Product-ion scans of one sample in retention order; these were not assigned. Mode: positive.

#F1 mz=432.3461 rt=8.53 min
s (>33%) at m/z 432.3436.
w (<8%) at m/z 90.9786.

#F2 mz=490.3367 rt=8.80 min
s (>33%) at m/z 472.3256, 473.3265.
m (8-33%) at m/z 208.0448, 474.3245.
w (<8%) at m/z 209.0413, 264.1081, 490.3330.

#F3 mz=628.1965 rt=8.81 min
s (>33%) at m/z 223.0643, 285.0105, 299.0634, 355.0706, 356.0705.
m (8-33%) at m/z 149.0450, 224.0645, 225.0441, 266.9998, 281.0537, 286.0102, 300.0651, 357.0676, 359.0312, 360.0316, 371.1037, 625.3921, 626.3948.

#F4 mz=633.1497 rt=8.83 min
s (>33%) at m/z 633.1505.
m (8-33%) at m/z 223.0644, 225.0627, 285.0122, 286.0091, 287.0069, 299.0646, 300.0616, 301.0616, 355.0714, 356.0703, 357.0698, 358.0704.
w (<8%) at m/z 227.0413, 267.0002, 281.0521, 373.1046, 431.0856.

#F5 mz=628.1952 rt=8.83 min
s (>33%) at m/z 223.0650, 285.0110, 299.0635, 355.0702, 356.0716, 625.3895.
m (8-33%) at m/z 207.0327, 224.0662, 225.0450, 267.0001, 281.0508, 300.0655, 301.0621, 357.0699, 359.0305, 371.1015, 429.0858, 626.3965.

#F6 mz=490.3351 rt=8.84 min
s (>33%) at m/z 472.3238.
m (8-33%) at m/z 208.0444, 473.3307, 474.3232.
w (<8%) at m/z 475.3175.

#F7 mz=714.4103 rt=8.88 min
s (>33%) at m/z 414.3007, 714.4030.
m (8-33%) at m/z 89.0620, 117.0928, 177.1086, 184.0793, 189.1665, 215.1810, 339.2740, 415.3042, 613.3566.
w (<8%) at m/z 597.4568.

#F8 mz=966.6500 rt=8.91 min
s (>33%) at m/z 966.6476.
w (<8%) at m/z 131.0704, 254.2112, 255.2156, 945.6594, 964.6235.

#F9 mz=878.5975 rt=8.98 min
s (>33%) at m/z 878.5956.
w (<8%) at m/z 254.2113, 255.2177, 298.2319, 858.6186.

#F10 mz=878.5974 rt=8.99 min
s (>33%) at m/z 878.5966.
w (<8%) at m/z 254.2115, 255.2130, 298.2393, 313.2732, 607.3794, 857.6239.

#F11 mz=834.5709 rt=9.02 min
s (>33%) at m/z 834.5707.
w (<8%) at m/z 166.0923, 254.2120, 255.2163, 361.2379, 461.2681, 574.5230, 650.6488, 832.3951.

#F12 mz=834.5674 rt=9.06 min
s (>33%) at m/z 834.5699.
w (<8%) at m/z 117.0907, 166.0902, 461.2621, 574.5179.

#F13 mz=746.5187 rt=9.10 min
s (>33%) at m/z 746.5179.
w (<8%) at m/z 493.3195.

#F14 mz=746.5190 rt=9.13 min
s (>33%) at m/z 746.5176.
w (<8%) at m/z 80.9491, 133.0881, 466.2996.

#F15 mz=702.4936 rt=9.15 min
s (>33%) at m/z 702.4913.
w (<8%) at m/z 133.0895, 177.1158, 184.0740, 184.8892, 188.1045, 342.7744, 389.2594, 449.2757, 641.4106.

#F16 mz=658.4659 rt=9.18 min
s (>33%) at m/z 658.4656.
w (<8%) at m/z 175.1369, 405.2554, 619.4388, 621.4426.

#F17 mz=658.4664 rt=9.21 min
s (>33%) at m/z 658.4656.
w (<8%) at m/z 619.4315, 621.4453, 655.4821.

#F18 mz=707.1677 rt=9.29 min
s (>33%) at m/z 707.1691.
w (<8%) at m/z 73.0489, 82.9466, 133.0852, 184.0733, 223.0645, 267.0031, 281.0545, 287.0096, 299.0576, 301.0573, 343.0156, 355.0707, 356.0719, 357.0691, 359.0385, 360.0323, 705.5016.

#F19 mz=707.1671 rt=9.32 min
s (>33%) at m/z 707.1685.
m (8-33%) at m/z 357.0668.
w (<8%) at m/z 223.0695, 225.0628, 282.0496, 302.0768, 355.0679, 358.0753, 372.1036, 427.3265, 704.5662.

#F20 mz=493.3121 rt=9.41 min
s (>33%) at m/z 493.3138.
m (8-33%) at m/z 490.3374, 491.3358.
w (<8%) at m/z 158.9649, 184.8916, 208.0446.

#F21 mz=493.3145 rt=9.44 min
s (>33%) at m/z 490.3352, 491.3396, 493.3133.
m (8-33%) at m/z 208.0442.
w (<8%) at m/z 80.9499, 209.0485, 243.1285.

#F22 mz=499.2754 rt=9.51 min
s (>33%) at m/z 499.2759.
m (8-33%) at m/z 184.8862.
w (<8%) at m/z 80.9484, 497.3842.

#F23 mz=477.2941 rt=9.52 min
s (>33%) at m/z 253.0438, 309.1034, 365.1703.
m (8-33%) at m/z 184.8908, 254.0502, 310.1053, 366.1714, 461.2574, 474.3386, 475.3409.
w (<8%) at m/z 80.9469, 148.1224, 271.0503, 327.1112.

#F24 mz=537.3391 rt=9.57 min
s (>33%) at m/z 282.2804, 537.3417.
m (8-33%) at m/z 283.2874, 499.2737.
w (<8%) at m/z 80.9489, 184.8897, 281.2975, 299.3030, 309.1094, 346.7886, 500.2813.

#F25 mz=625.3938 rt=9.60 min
s (>33%) at m/z 622.0288.
m (8-33%) at m/z 540.0066, 623.0324.
w (<8%) at m/z 289.9438, 331.9554, 351.9608, 393.9719, 413.9780, 415.9749, 455.9886, 475.9948, 477.9892, 541.0089, 558.0154, 625.3917.

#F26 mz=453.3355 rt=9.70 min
s (>33%) at m/z 187.0367, 450.2908.
m (8-33%) at m/z 184.8905, 451.2958, 453.3358.
w (<8%) at m/z 138.1299, 186.8891, 188.0427.

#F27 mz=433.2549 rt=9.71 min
s (>33%) at m/z 184.8906, 433.2560.
m (8-33%) at m/z 158.9678, 165.0914, 167.0722, 206.8935.

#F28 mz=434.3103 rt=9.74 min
s (>33%) at m/z 434.3092.
w (<8%) at m/z 128.9545, 167.0693, 184.8901.

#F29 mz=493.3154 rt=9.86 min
s (>33%) at m/z 493.3124.
m (8-33%) at m/z 187.0385, 453.3339.
w (<8%) at m/z 80.9494, 184.8907, 318.7881, 437.2099, 454.3375.

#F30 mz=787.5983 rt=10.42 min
s (>33%) at m/z 187.0378, 787.5978.
m (8-33%) at m/z 188.0401, 623.5524, 624.5599, 785.5896.
w (<8%) at m/z 175.0391, 205.0490, 216.9252, 226.9520, 486.2610, 785.5155.

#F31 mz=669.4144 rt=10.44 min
s (>33%) at m/z 669.4183.
w (<8%) at m/z 184.8943, 206.8928, 216.9275, 218.9236, 226.9516, 667.4531, 667.7875.

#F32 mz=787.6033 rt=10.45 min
s (>33%) at m/z 187.0383, 787.5971.
m (8-33%) at m/z 188.0407, 623.5532.
w (<8%) at m/z 175.0386, 205.0483, 216.9280, 624.5559, 785.5746, 786.0413.

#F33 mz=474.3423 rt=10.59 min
s (>33%) at m/z 474.3428.
m (8-33%) at m/z 208.0470, 472.3299.
w (<8%) at m/z 209.0560, 471.3302.

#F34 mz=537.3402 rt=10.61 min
s (>33%) at m/z 537.3392.
m (8-33%) at m/z 282.2804.
w (<8%) at m/z 82.9495, 199.0967, 264.2701, 299.3094, 363.7881, 535.3130, 535.4744.

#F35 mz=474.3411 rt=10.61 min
s (>33%) at m/z 474.3408.
m (8-33%) at m/z 208.0420.
w (<8%) at m/z 80.9487, 90.9777, 471.3221, 472.3226.

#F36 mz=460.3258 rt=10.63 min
s (>33%) at m/z 460.3250.
m (8-33%) at m/z 194.0290.
w (<8%) at m/z 80.9491, 90.9786, 184.8895, 195.0379, 226.9543, 234.0744.

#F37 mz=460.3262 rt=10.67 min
s (>33%) at m/z 460.3254.
m (8-33%) at m/z 194.0289.
w (<8%) at m/z 168.0274, 195.0374.

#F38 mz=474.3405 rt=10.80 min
s (>33%) at m/z 474.3417.
m (8-33%) at m/z 208.0442.
w (<8%) at m/z 80.9503, 209.0470, 471.3339, 472.3305.

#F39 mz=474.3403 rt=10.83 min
s (>33%) at m/z 474.3403.
m (8-33%) at m/z 208.0435.
w (<8%) at m/z 209.0500, 471.3274.

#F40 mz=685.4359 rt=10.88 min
s (>33%) at m/z 685.4348.
w (<8%) at m/z 685.2951, 685.5421.

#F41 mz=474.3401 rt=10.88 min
s (>33%) at m/z 474.3415.
m (8-33%) at m/z 208.0449.
w (<8%) at m/z 80.9488, 209.0511, 210.0400, 471.2863, 471.3315, 472.3318.

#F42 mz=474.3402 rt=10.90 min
s (>33%) at m/z 474.3407.
m (8-33%) at m/z 208.0435.
w (<8%) at m/z 209.0498, 210.0504, 471.3270, 472.3389.

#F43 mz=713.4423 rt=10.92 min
s (>33%) at m/z 713.4456.
w (<8%) at m/z 226.9521.

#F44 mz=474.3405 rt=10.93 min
s (>33%) at m/z 474.3408.
m (8-33%) at m/z 208.0444.
w (<8%) at m/z 209.0512, 210.0449.

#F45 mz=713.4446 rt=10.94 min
s (>33%) at m/z 713.4435.
w (<8%) at m/z 158.9644, 216.9252, 226.9506, 711.5755.

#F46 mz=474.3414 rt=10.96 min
s (>33%) at m/z 474.3411.
m (8-33%) at m/z 208.0443, 209.0510.
w (<8%) at m/z 210.0485.

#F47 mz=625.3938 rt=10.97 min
s (>33%) at m/z 622.0295, 625.3925.
m (8-33%) at m/z 540.0069, 623.0319.
w (<8%) at m/z 264.2665, 287.9474, 289.9433, 331.9525, 349.9630, 351.9640, 393.9748, 413.9801, 455.9885, 475.9971, 477.9921, 478.9652, 541.0154, 558.0161.

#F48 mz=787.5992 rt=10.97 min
s (>33%) at m/z 187.0381, 787.6000.
w (<8%) at m/z 124.0915, 158.9622, 188.0410, 189.0405, 205.0469, 623.5504, 624.5285, 624.5634, 625.5607, 671.6154.

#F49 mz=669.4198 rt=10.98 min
s (>33%) at m/z 669.4188.
w (<8%) at m/z 90.9782, 158.9657, 226.9510.

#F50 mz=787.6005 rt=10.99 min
s (>33%) at m/z 187.0386, 787.6006.
m (8-33%) at m/z 188.0424, 623.5493.
w (<8%) at m/z 189.0552, 205.0465, 216.9286, 226.9532, 624.5491, 625.5641.

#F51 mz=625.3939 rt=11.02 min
s (>33%) at m/z 622.0284, 625.3937.
m (8-33%) at m/z 540.0072, 623.0319.
w (<8%) at m/z 158.9625, 223.0644, 264.2688, 289.9431, 331.9539, 351.9583, 393.9720, 413.9761, 415.9751, 455.9862, 475.9902, 477.9909, 541.0149, 558.0119.

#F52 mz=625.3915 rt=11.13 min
s (>33%) at m/z 622.0294, 625.3942.
m (8-33%) at m/z 540.0062, 623.0321.
w (<8%) at m/z 125.9932, 264.2709, 269.9423, 331.9592, 351.9660, 393.9737, 395.9664, 413.9768, 415.9706, 455.9900, 475.9888, 477.9871, 541.0056, 558.0162.

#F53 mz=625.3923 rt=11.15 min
s (>33%) at m/z 622.0281, 625.3933.
m (8-33%) at m/z 540.0060, 623.0317.
w (<8%) at m/z 90.9783, 158.9677, 264.2705, 267.9433, 331.9580, 393.9717, 413.9764, 415.9717, 455.9846, 475.9941, 477.9925, 478.9928, 541.0110, 558.0157.

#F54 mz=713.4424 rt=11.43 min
s (>33%) at m/z 713.4443.
w (<8%) at m/z 335.2493, 710.1645, 710.4854, 711.1611.

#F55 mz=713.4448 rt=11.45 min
s (>33%) at m/z 713.4431.
w (<8%) at m/z 90.9791, 158.9676, 218.9211, 335.2634, 336.2693, 710.4751.

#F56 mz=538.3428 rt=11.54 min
s (>33%) at m/z 282.2799, 538.3443.
m (8-33%) at m/z 281.2950, 283.2835, 299.3052.
w (<8%) at m/z 284.2878, 300.3159, 309.2777.

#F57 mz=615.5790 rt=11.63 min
s (>33%) at m/z 615.5808.
w (<8%) at m/z 90.9779.

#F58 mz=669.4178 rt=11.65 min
s (>33%) at m/z 669.4188.
w (<8%) at m/z 158.9672, 226.9509, 666.5518.

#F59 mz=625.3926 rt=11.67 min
s (>33%) at m/z 622.0274, 625.3911.
m (8-33%) at m/z 540.0064, 623.0312.
w (<8%) at m/z 223.0655, 288.9391, 291.9401, 331.9534, 355.0690, 393.9759, 394.9765, 413.9792, 415.9770, 455.9880, 475.9918, 477.9919, 541.0157, 558.0170.

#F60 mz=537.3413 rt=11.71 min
s (>33%) at m/z 537.3395.
m (8-33%) at m/z 282.2802.
w (<8%) at m/z 101.0736, 256.2592, 281.2928, 283.2826, 299.3045.

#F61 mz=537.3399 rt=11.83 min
s (>33%) at m/z 537.3383.
m (8-33%) at m/z 282.2795.
w (<8%) at m/z 90.9781, 158.9630, 281.2966, 283.2841, 299.3087, 535.3298.

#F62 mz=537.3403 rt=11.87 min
s (>33%) at m/z 537.3397.
m (8-33%) at m/z 282.2776.
w (<8%) at m/z 281.2963, 283.2832, 299.3118, 300.3070.

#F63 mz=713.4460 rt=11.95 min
s (>33%) at m/z 713.4438.
w (<8%) at m/z 158.9643, 226.9575, 361.2328, 646.6108, 711.4339.

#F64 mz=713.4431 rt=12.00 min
s (>33%) at m/z 713.4433.
w (<8%) at m/z 90.9793, 226.9490, 710.4731.

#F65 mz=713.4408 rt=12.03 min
s (>33%) at m/z 713.4476.
m (8-33%) at m/z 226.9507.
w (<8%) at m/z 90.9797, 132.9893, 158.9666, 343.2243, 711.4767.

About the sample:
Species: Homo sapiens
Acquired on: maXis
Preparation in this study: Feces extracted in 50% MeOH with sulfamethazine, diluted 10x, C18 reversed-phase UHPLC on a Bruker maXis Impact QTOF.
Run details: treatment: with buffer; extract: 50% methanol; method: C18 RP-UHPLC, Bruker maXis Impact; clinical group: HIV infection with opioid and methamphetamine addiction; material: feces
Title: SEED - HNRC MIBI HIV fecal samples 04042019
